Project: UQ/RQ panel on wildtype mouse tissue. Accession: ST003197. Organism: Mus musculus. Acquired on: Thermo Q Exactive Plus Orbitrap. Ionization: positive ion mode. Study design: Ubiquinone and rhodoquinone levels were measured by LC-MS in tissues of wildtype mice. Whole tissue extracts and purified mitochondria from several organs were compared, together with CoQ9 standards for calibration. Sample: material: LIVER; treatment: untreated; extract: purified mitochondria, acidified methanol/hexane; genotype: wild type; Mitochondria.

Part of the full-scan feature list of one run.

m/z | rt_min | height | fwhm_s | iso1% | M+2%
978.789 | 4.57 | 4.0e4 | 5 | - | -
723.482 | 4.57 | 2.9e4 | 6 | - | -
779.681 | 4.57 | 2.8e4 | 8 | - | -
821.712 | 4.57 | 2.3e4 | 8 | - | -
956.874 | 4.58 | 4.7e4 | 2 | - | -
648.581 | 4.58 | 4.3e4 | 4 | - | -
732.638 | 4.58 | 3.2e4 | 4 | - | -
709.639 | 4.58 | 2.7e4 | 10 | - | -
617.594 | 4.59 | 4.4e4 | 3 | - | -
707.626 | 4.59 | 3.3e4 | 10 | - | -
694.641 | 4.59 | 3.2e4 | 4 | - | -
722.663 | 4.60 | 5.2e4 | 5 | - | -
631.567 | 4.60 | 5.0e4 | 4 | - | -
840.663 | 4.60 | 4.9e4 | 11 | 85 | -
843.602 | 4.60 | 4.5e4 | 5 | - | -
639.587 | 4.60 | 3.3e4 | 6 | - | -
860.699 | 4.60 | 2.8e4 | 4 | - | -
790.678 | 4.60 | 2.7e4 | 6 | - | -
663.584 | 4.61 | 5.2e4 | 4 | - | -
668.620 | 4.61 | 3.4e4 | 9 | - | -
977.781 | 4.61 | 2.8e4 | 4 | - | -
964.813 | 4.61 | 2.8e4 | 4 | - | -
660.586 | 4.61 | 2.3e4 | 4 | - | -
608.492 | 4.61 | 2.2e4 | 4 | - | -
614.548 | 4.62 | 4.1e4 | 2 | - | -
650.617 | 4.62 | 4.0e4 | 5 | - | -
823.730 | 4.62 | 3.6e4 | 6 | - | -
689.628 | 4.62 | 3.5e4 | 4 | - | -
675.502 | 4.62 | 2.0e4 | 6 | - | -
692.631 | 4.62 | 1.7e4 | 2 | - | -
682.628 | 4.63 | 5.9e4 | 2 | - | -
937.728 | 4.63 | 5.9e4 | 5 | - | -
638.591 | 4.63 | 5.8e4 | 3 | - | -
634.983 | 4.63 | 5.8e4 | 2 | 42 | -
910.713 | 4.63 | 5.7e4 | 4 | - | -
798.693 | 4.63 | 5.6e4 | 4 | - | -
868.726 | 4.63 | 5.1e4 | 5 | - | -
938.754 | 4.63 | 4.0e4 | 6 | - | -
809.564 | 4.63 | 3.9e4 | 5 | - | -
899.728 | 4.63 | 3.5e4 | 5 | - | -
918.226 | 4.63 | 3.2e4 | 2 | - | -
632.634 | 4.63 | 2.9e4 | 4 | - | -
803.588 | 4.63 | 2.4e4 | 4 | - | -
630.618 | 4.63 | 2.4e4 | 3 | - | -
661.496 | 4.63 | 2.4e4 | 6 | - | -
774.449 | 4.63 | 1.9e4 | 5 | - | -
880.757 | 4.64 | 5.2e4 | 6 | - | -
883.691 | 4.64 | 4.8e4 | 5 | - | -
746.672 | 4.64 | 3.9e4 | 4 | - | -
890.751 | 4.64 | 2.9e4 | 4 | - | -
970.744 | 4.64 | 2.5e4 | 5 | - | -
690.620 | 4.64 | 2.3e4 | 7 | - | -
851.618 | 4.64 | 2.2e4 | 2 | - | -
632.559 | 4.64 | 2.0e4 | 5 | - | -
742.628 | 4.65 | 5.2e4 | 6 | - | -
629.566 | 4.65 | 5.1e4 | 8 | - | -
747.560 | 4.65 | 4.8e4 | 5 | - | -
843.678 | 4.65 | 3.8e4 | 6 | - | -
630.552 | 4.65 | 3.5e4 | 2 | - | -
602.452 | 4.65 | 1.8e4 | 3 | - | -
821.710 | 4.66 | 3.7e4 | 3 | - | -
735.532 | 4.66 | 3.4e4 | 5 | - | -
704.517 | 4.66 | 1.9e4 | 5 | - | -
725.494 | 4.67 | 5.9e4 | 2 | - | -
781.571 | 4.67 | 2.8e4 | 5 | - | -
790.543 | 4.67 | 2.4e4 | 7 | - | -
661.509 | 4.67 | 1.9e4 | 7 | - | -
811.350 | 4.68 | 5.8e4 | 4 | 47 | -
945.719 | 4.68 | 3.6e4 | 4 | - | -
857.331 | 4.68 | 3.1e4 | 4 | - | -
824.393 | 4.68 | 2.1e4 | 7 | - | -
681.287 | 4.69 | 5.5e4 | 3 | - | -
702.615 | 4.69 | 5.1e4 | 7 | - | -
756.347 | 4.69 | 3.3e4 | 3 | - | -
852.385 | 4.69 | 3.3e4 | 4 | - | -
606.386 | 4.69 | 3.3e4 | 3 | - | -
670.408 | 4.69 | 3.1e4 | 5 | - | -
666.343 | 4.69 | 3.1e4 | 3 | - | -
981.795 | 4.69 | 2.8e4 | 7 | - | -
655.377 | 4.69 | 2.5e4 | 9 | - | -
643.368 | 4.69 | 2.0e4 | 12 | - | -
713.434 | 4.70 | 5.2e4 | 4 | - | -
649.436 | 4.70 | 4.9e4 | 4 | - | -
828.545 | 4.70 | 3.9e4 | 7 | - | -
757.346 | 4.70 | 3.0e4 | 3 | - | -
681.676 | 4.71 | 5.9e4 | 4 | - | -
810.358 | 4.71 | 5.9e4 | 4 | - | -
613.609 | 4.71 | 5.3e4 | 6 | - | -
809.577 | 4.71 | 5.0e4 | 7 | - | -
841.509 | 4.71 | 4.5e4 | 5 | - | -
849.602 | 4.71 | 4.4e4 | 4 | 86 | -
855.331 | 4.71 | 4.1e4 | 4 | - | -
805.578 | 4.71 | 3.1e4 | 6 | - | -
796.546 | 4.72 | 5.4e4 | 7 | - | -
845.618 | 4.72 | 5.3e4 | 5 | - | -
918.711 | 4.72 | 4.6e4 | 11 | - | -
885.691 | 4.72 | 4.6e4 | 5 | - | -
694.491 | 4.72 | 4.4e4 | 5 | - | -
771.559 | 4.72 | 2.2e4 | 4 | - | -
605.520 | 4.73 | 4.6e4 | 4 | - | -
943.720 | 4.73 | 4.4e4 | 17 | 77 | -
748.542 | 4.73 | 4.2e4 | 5 | - | -
849.582 | 4.73 | 3.8e4 | 7 | - | -
971.751 | 4.73 | 3.4e4 | 6 | - | -
830.665 | 4.73 | 3.4e4 | 8 | - | -
611.361 | 4.73 | 1.8e4 | 6 | - | -
908.702 | 4.74 | 5.0e4 | 8 | - | -
844.646 | 4.74 | 4.0e4 | 6 | - | -
794.703 | 4.74 | 3.9e4 | 4 | - | -
926.761 | 4.74 | 3.4e4 | 7 | - | -
743.635 | 4.74 | 3.3e4 | 4 | - | -
655.570 | 4.74 | 1.8e4 | 5 | - | -
694.635 | 4.75 | 3.3e4 | 4 | - | -
799.682 | 4.75 | 3.3e4 | 8 | - | -
798.683 | 4.75 | 3.3e4 | 5 | - | -
969.736 | 4.75 | 3.0e4 | 8 | - | -
853.711 | 4.75 | 2.8e4 | 3 | - | -
812.512 | 4.75 | 2.1e4 | 4 | - | -
789.624 | 4.76 | 5.0e4 | 6 | - | -
716.637 | 4.76 | 3.9e4 | 4 | - | -
931.688 | 4.76 | 3.8e4 | 7 | - | -
818.717 | 4.76 | 3.3e4 | 8 | - | -
858.679 | 4.76 | 3.2e4 | 8 | - | -
985.754 | 4.76 | 2.9e4 | 11 | - | -
887.730 | 4.76 | 2.9e4 | 6 | - | -
954.785 | 4.76 | 2.9e4 | 12 | - | -
902.723 | 4.76 | 2.7e4 | 12 | - | -
972.742 | 4.76 | 2.4e4 | 8 | - | -
991.732 | 4.76 | 1.9e4 | 6 | - | -
714.609 | 4.76 | 1.7e4 | 4 | - | -
728.573 | 4.77 | 5.5e4 | 2 | - | -
841.693 | 4.77 | 5.3e4 | 7 | - | -
794.717 | 4.77 | 5.2e4 | 4 | - | -
910.696 | 4.77 | 4.9e4 | 12 | - | -
692.646 | 4.77 | 4.8e4 | 4 | - | -
636.999 | 4.77 | 4.7e4 | 3 | 93 | -
766.516 | 4.77 | 4.5e4 | 6 | - | -
754.639 | 4.77 | 3.8e4 | 5 | - | -
958.720 | 4.77 | 3.8e4 | 9 | 94 | -
957.725 | 4.77 | 3.7e4 | 8 | - | -
851.617 | 4.77 | 3.7e4 | 4 | - | -
960.758 | 4.77 | 3.6e4 | 7 | - | -
764.691 | 4.77 | 3.6e4 | 4 | - | -
901.703 | 4.77 | 3.3e4 | 6 | - | -
903.748 | 4.77 | 3.2e4 | 6 | 75 | -
717.642 | 4.77 | 3.1e4 | 4 | - | -
900.763 | 4.77 | 3.1e4 | 5 | - | -
854.698 | 4.77 | 3.1e4 | 5 | - | -
802.659 | 4.77 | 2.8e4 | 5 | - | -
935.264 | 4.77 | 2.6e4 | 2 | - | -
720.657 | 4.77 | 2.6e4 | 7 | - | -
820.723 | 4.77 | 2.3e4 | 7 | 74 | -
965.705 | 4.77 | 2.2e4 | 6 | - | -
696.645 | 4.77 | 2.0e4 | 6 | - | -
851.751 | 4.77 | 2.0e4 | 4 | - | -
753.654 | 4.77 | 2.0e4 | 7 | - | -
968.738 | 4.77 | 1.8e4 | 3 | - | -
656.530 | 4.77 | 1.8e4 | 4 | - | -
779.693 | 4.77 | 1.8e4 | 14 | - | -
891.679 | 4.78 | 6.0e4 | 18 | - | -
775.582 | 4.78 | 5.8e4 | 4 | - | -
652.633 | 4.78 | 5.5e4 | 6 | - | -
623.992 | 4.78 | 5.1e4 | 3 | 102 | -
871.722 | 4.78 | 5.0e4 | 11 | - | -
785.568 | 4.78 | 5.0e4 | 4 | - | -
605.596 | 4.78 | 4.8e4 | 3 | - | -
773.443 | 4.78 | 4.8e4 | 16 | - | -
947.777 | 4.78 | 4.5e4 | 4 | - | -
870.718 | 4.78 | 4.5e4 | 19 | - | -
786.587 | 4.78 | 4.3e4 | 7 | - | -
939.724 | 4.78 | 4.2e4 | 6 | - | -
835.585 | 4.78 | 4.0e4 | 8 | - | -
929.749 | 4.78 | 3.9e4 | 9 | - | -
927.725 | 4.78 | 3.8e4 | 5 | - | -
778.707 | 4.78 | 3.8e4 | 10 | - | -
817.446 | 4.78 | 3.8e4 | 8 | - | -
801.622 | 4.78 | 3.7e4 | 4 | - | -
660.491 | 4.78 | 3.5e4 | 23 | - | -
946.770 | 4.78 | 3.5e4 | 4 | - | -
916.709 | 4.78 | 3.1e4 | 7 | - | -
955.784 | 4.78 | 2.9e4 | 6 | - | -
952.783 | 4.78 | 2.9e4 | 2 | - | -
780.701 | 4.78 | 2.7e4 | 8 | - | -
693.663 | 4.78 | 2.4e4 | 4 | - | -
746.562 | 4.78 | 2.4e4 | 14 | - | -
678.626 | 4.78 | 2.0e4 | 8 | - | -
703.545 | 4.79 | 5.3e4 | 9 | - | -
729.574 | 4.79 | 5.2e4 | 3 | - | -
699.599 | 4.79 | 4.4e4 | 4 | - | -
942.728 | 4.79 | 3.8e4 | 8 | - | -
621.438 | 4.79 | 3.7e4 | 52 | - | -
714.483 | 4.79 | 3.5e4 | 5 | - | -
640.600 | 4.79 | 3.4e4 | 4 | - | -
686.555 | 4.79 | 3.3e4 | 6 | - | -
727.625 | 4.79 | 3.1e4 | 12 | - | -
856.693 | 4.79 | 3.0e4 | 5 | - | -
609.501 | 4.79 | 2.5e4 | 6 | - | -
904.772 | 4.79 | 2.5e4 | 6 | - | -
646.837 | 4.79 | 2.4e4 | 3 | - | -
987.752 | 4.79 | 2.3e4 | 13 | - | -
963.696 | 4.79 | 2.0e4 | 4 | - | -
862.748 | 4.79 | 1.9e4 | 7 | - | -
677.463 | 4.80 | 6.0e4 | 5 | - | -
829.669 | 4.80 | 5.3e4 | 3 | - | -
806.713 | 4.80 | 5.0e4 | 8 | 47 | -
843.700 | 4.80 | 4.9e4 | 5 | 59 | -
857.702 | 4.80 | 4.0e4 | 4 | - | -
713.488 | 4.80 | 3.9e4 | 6 | - | -
698.603 | 4.80 | 3.7e4 | 9 | - | -
962.792 | 4.80 | 3.0e4 | 5 | - | -
774.682 | 4.80 | 3.0e4 | 4 | - | -
914.745 | 4.80 | 3.0e4 | 6 | - | -
635.466 | 4.80 | 2.9e4 | 18 | - | -
822.729 | 4.80 | 2.8e4 | 6 | - | -
688.631 | 4.80 | 2.8e4 | 9 | 62 | -
876.773 | 4.80 | 2.7e4 | 11 | - | -
749.547 | 4.80 | 2.6e4 | 9 | - | -
800.662 | 4.80 | 2.5e4 | 8 | - | -
852.726 | 4.80 | 2.4e4 | 9 | - | -
665.632 | 4.80 | 2.3e4 | 6 | - | -
680.610 | 4.80 | 2.1e4 | 8 | - | -
735.528 | 4.80 | 2.0e4 | 3 | - | -
874.646 | 4.80 | 1.9e4 | 7 | - | -
850.744 | 4.81 | 4.4e4 | 7 | - | -
722.658 | 4.81 | 3.9e4 | 15 | 61 | -
700.554 | 4.81 | 3.4e4 | 5 | - | -
702.536 | 4.81 | 3.3e4 | 9 | - | -
792.566 | 4.81 | 2.9e4 | 5 | - | -
740.644 | 4.81 | 2.8e4 | 10 | - | -
874.773 | 4.81 | 2.5e4 | 12 | - | -
859.686 | 4.81 | 2.3e4 | 5 | - | -
825.671 | 4.81 | 2.3e4 | 7 | - | -
879.613 | 4.81 | 1.8e4 | 2 | - | -
707.653 | 4.81 | 1.8e4 | 7 | - | -
614.575 | 4.83 | 5.9e4 | 3 | - | -
937.722 | 4.83 | 4.2e4 | 6 | - | -
899.752 | 4.83 | 3.8e4 | 6 | - | -
712.494 | 4.83 | 3.6e4 | 6 | - | -
924.745 | 4.83 | 3.3e4 | 3 | - | -
627.483 | 4.83 | 3.2e4 | 3 | - | -
864.779 | 4.83 | 3.0e4 | 7 | - | -
673.615 | 4.83 | 2.6e4 | 4 | - | -
704.528 | 4.83 | 2.4e4 | 11 | - | -
614.479 | 4.83 | 2.4e4 | 4 | - | -
662.606 | 4.83 | 1.8e4 | 5 | - | -
672.627 | 4.84 | 6.0e4 | 4 | - | -
842.675 | 4.84 | 5.9e4 | 12 | - | -
631.562 | 4.84 | 5.1e4 | 8 | - | -
744.569 | 4.84 | 5.0e4 | 4 | - | -
847.617 | 4.84 | 4.6e4 | 9 | - | -
738.654 | 4.84 | 4.4e4 | 7 | - | -
885.694 | 4.84 | 3.9e4 | 4 | - | -
739.634 | 4.84 | 3.6e4 | 6 | - | -
651.548 | 4.84 | 3.3e4 | 5 | - | -
664.618 | 4.84 | 3.2e4 | 4 | - | -
767.668 | 4.84 | 1.9e4 | 7 | - | -
719.533 | 4.84 | 1.9e4 | 4 | - | -
653.506 | 4.84 | 1.7e4 | 4 | - | -
640.626 | 4.85 | 5.1e4 | 5 | - | -
785.556 | 4.85 | 4.0e4 | 4 | - | -
706.651 | 4.85 | 3.6e4 | 10 | - | -
712.606 | 4.85 | 3.3e4 | 6 | - | -
713.621 | 4.85 | 3.2e4 | 6 | - | -
724.631 | 4.85 | 2.1e4 | 7 | - | -
920.713 | 4.86 | 5.4e4 | 5 | - | -
762.556 | 4.86 | 5.4e4 | 4 | - | -
743.588 | 4.86 | 5.0e4 | 4 | - | -
796.624 | 4.86 | 4.8e4 | 2 | - | -
892.683 | 4.86 | 4.5e4 | 17 | - | -
730.672 | 4.86 | 4.1e4 | 4 | - | -
792.703 | 4.86 | 3.2e4 | 2 | - | -
836.556 | 4.86 | 2.8e4 | 4 | - | -
637.643 | 4.86 | 2.6e4 | 4 | - | -
865.630 | 4.87 | 3.6e4 | 6 | - | -
717.554 | 4.87 | 3.5e4 | 10 | 58 | 66
712.615 | 4.87 | 3.1e4 | 7 | - | -
832.572 | 4.87 | 2.8e4 | 14 | - | -
805.718 | 4.87 | 2.5e4 | 7 | - | -
663.221 | 4.87 | 1.7e4 | 4 | - | -
804.701 | 4.88 | 5.9e4 | 4 | - | -
762.694 | 4.88 | 4.7e4 | 8 | - | -
920.724 | 4.88 | 4.3e4 | 4 | - | -
964.806 | 4.89 | 4.5e4 | 5 | - | -
843.695 | 4.89 | 3.0e4 | 4 | - | -
784.674 | 4.89 | 2.5e4 | 6 | - | -
669.615 | 4.89 | 2.1e4 | 12 | - | -
828.532 | 4.89 | 2.1e4 | 5 | 44 | -
677.479 | 4.89 | 1.8e4 | 30 | - | -
606.583 | 4.89 | 1.8e4 | 7 | - | -
959.731 | 4.90 | 2.8e4 | 10 | - | -
960.749 | 4.90 | 2.3e4 | 28 | - | -
881.661 | 4.90 | 1.9e4 | 5 | - | -
607.524 | 4.91 | 5.5e4 | 4 | - | -
613.627 | 4.91 | 4.1e4 | 3 | - | -
726.469 | 4.92 | 3.6e4 | 6 | - | -
820.741 | 4.92 | 3.6e4 | 10 | 42 | -
713.636 | 4.92 | 3.1e4 | 8 | - | -
773.433 | 4.92 | 2.9e4 | 4 | - | -
687.629 | 4.92 | 2.8e4 | 4 | - | -
665.569 | 4.92 | 2.3e4 | 5 | - | -
682.623 | 4.92 | 1.8e4 | 4 | - | -
686.639 | 4.93 | 5.5e4 | 6 | - | -
719.657 | 4.93 | 2.6e4 | 4 | - | -
602.462 | 4.93 | 1.8e4 | 6 | - | -
729.520 | 4.93 | 1.7e4 | 4 | - | -
789.615 | 4.94 | 4.2e4 | 12 | - | -
728.492 | 4.94 | 2.9e4 | 4 | - | -
940.726 | 4.94 | 2.8e4 | 4 | - | -
750.690 | 4.94 | 2.7e4 | 14 | 43 | -
694.668 | 4.94 | 2.4e4 | 5 | - | -
809.605 | 4.94 | 2.2e4 | 6 | - | -
956.773 | 4.94 | 1.7e4 | 10 | - | -
718.666 | 4.95 | 4.5e4 | 5 | 62 | 57
867.700 | 4.95 | 4.3e4 | 5 | - | -
924.764 | 4.95 | 2.8e4 | 4 | - | -
696.645 | 4.95 | 2.5e4 | 5 | - | -
825.691 | 4.95 | 2.1e4 | 7 | - | -
834.741 | 4.95 | 2.1e4 | 9 | - | -
747.557 | 4.95 | 1.8e4 | 6 | - | -
805.699 | 4.95 | 1.7e4 | 6 | - | -
628.491 | 4.96 | 4.4e4 | 2 | 43 | -
764.716 | 4.96 | 4.1e4 | 6 | - | -
647.458 | 4.96 | 3.9e4 | 4 | - | -
944.739 | 4.96 | 3.6e4 | 10 | - | -
613.545 | 4.96 | 3.3e4 | 4 | - | -
736.683 | 4.96 | 3.3e4 | 14 | 47 | -
926.746 | 4.96 | 3.0e4 | 11 | - | -
731.597 | 4.96 | 2.9e4 | 4 | - | -
857.713 | 4.96 | 2.8e4 | 6 | - | -
679.480 | 4.96 | 2.6e4 | 6 | - | -
773.447 | 4.96 | 2.5e4 | 3 | - | -
752.656 | 4.96 | 2.5e4 | 4 | - | -
706.673 | 4.96 | 2.4e4 | 6 | 62 | -
661.496 | 4.96 | 2.4e4 | 19 | - | -
690.527 | 4.96 | 2.2e4 | 18 | 58 | -
879.780 | 4.96 | 2.1e4 | 6 | - | -
986.762 | 4.96 | 1.9e4 | 9 | - | -
852.746 | 4.96 | 1.9e4 | 3 | - | -
676.627 | 4.96 | 1.7e4 | 7 | - | -
980.806 | 4.96 | 1.7e4 | 5 | - | -
883.698 | 4.97 | 4.8e4 | 6 | - | -
898.753 | 4.97 | 3.8e4 | 18 | 82 | -
783.583 | 4.97 | 3.5e4 | 7 | - | -
726.629 | 4.97 | 3.3e4 | 9 | - | -
688.521 | 4.97 | 3.2e4 | 11 | - | -
692.662 | 4.97 | 3.1e4 | 9 | - | -
706.666 | 4.97 | 3.0e4 | 12 | 49 | 89
865.666 | 4.97 | 2.9e4 | 9 | - | -
732.559 | 4.97 | 2.8e4 | 4 | - | -
856.702 | 4.97 | 2.7e4 | 22 | - | -
954.772 | 4.97 | 2.5e4 | 10 | - | -
882.709 | 4.97 | 2.5e4 | 5 | - | -
930.765 | 4.97 | 2.3e4 | 7 | - | -
957.739 | 4.97 | 2.3e4 | 8 | - | -
853.721 | 4.97 | 2.3e4 | 9 | - | -
814.642 | 4.97 | 2.2e4 | 7 | - | -
753.647 | 4.97 | 2.2e4 | 6 | - | -
710.659 | 4.97 | 2.2e4 | 10 | - | -
748.695 | 4.97 | 2.1e4 | 6 | - | -
866.680 | 4.97 | 2.1e4 | 6 | - | -
797.138 | 4.97 | 1.9e4 | 4 | - | -
722.683 | 4.97 | 1.9e4 | 9 | - | -
704.511 | 4.97 | 1.9e4 | 3 | - | -
836.751 | 4.97 | 1.8e4 | 2 | - | -
817.467 | 4.97 | 1.7e4 | 9 | - | -
912.741 | 4.98 | 5.0e4 | 6 | - | -
664.671 | 4.98 | 3.7e4 | 9 | - | -
764.703 | 4.98 | 3.7e4 | 10 | - | -
678.642 | 4.98 | 3.2e4 | 5 | - | -
914.742 | 4.98 | 3.1e4 | 5 | - | -
776.713 | 4.98 | 2.9e4 | 6 | - | -
811.720 | 4.98 | 2.7e4 | 7 | - | -
902.711 | 4.98 | 2.6e4 | 9 | - | -
658.500 | 4.98 | 2.4e4 | 9 | - | -
860.759 | 4.98 | 2.3e4 | 5 | - | -
808.707 | 4.98 | 2.1e4 | 4 | - | -
655.490 | 4.98 | 2.1e4 | 2 | - | -
818.721 | 4.98 | 2.0e4 | 3 | - | -
955.753 | 4.98 | 2.0e4 | 7 | - | -
611.353 | 4.98 | 1.8e4 | 23 | - | -
738.669 | 4.98 | 1.8e4 | 6 | - | -
987.777 | 4.98 | 1.7e4 | 7 | - | -
878.770 | 4.99 | 3.5e4 | 7 | - | -
990.740 | 4.99 | 3.2e4 | 6 | 81 | -
663.636 | 4.99 | 1.7e4 | 6 | - | -
654.646 | 5.00 | 4.8e4 | 10 | - | -
990.754 | 5.00 | 3.5e4 | 4 | 74 | -
618.489 | 5.00 | 3.3e4 | 8 | - | -
666.464 | 5.00 | 2.1e4 | 11 | - | -
952.760 | 5.00 | 2.1e4 | 11 | - | -
647.554 | 5.00 | 2.1e4 | 3 | - | -
831.573 | 5.00 | 1.8e4 | 4 | - | -
642.605 | 5.01 | 5.7e4 | 4 | 56 | -
621.544 | 5.01 | 5.1e4 | 5 | - | -
761.577 | 5.01 | 4.6e4 | 9 | - | -
768.677 | 5.01 | 3.5e4 | 8 | - | -
842.691 | 5.01 | 3.5e4 | 8 | - | -
769.688 | 5.01 | 2.9e4 | 6 | - | -
813.594 | 5.01 | 2.8e4 | 3 | - | -
877.763 | 5.01 | 2.5e4 | 6 | - | -
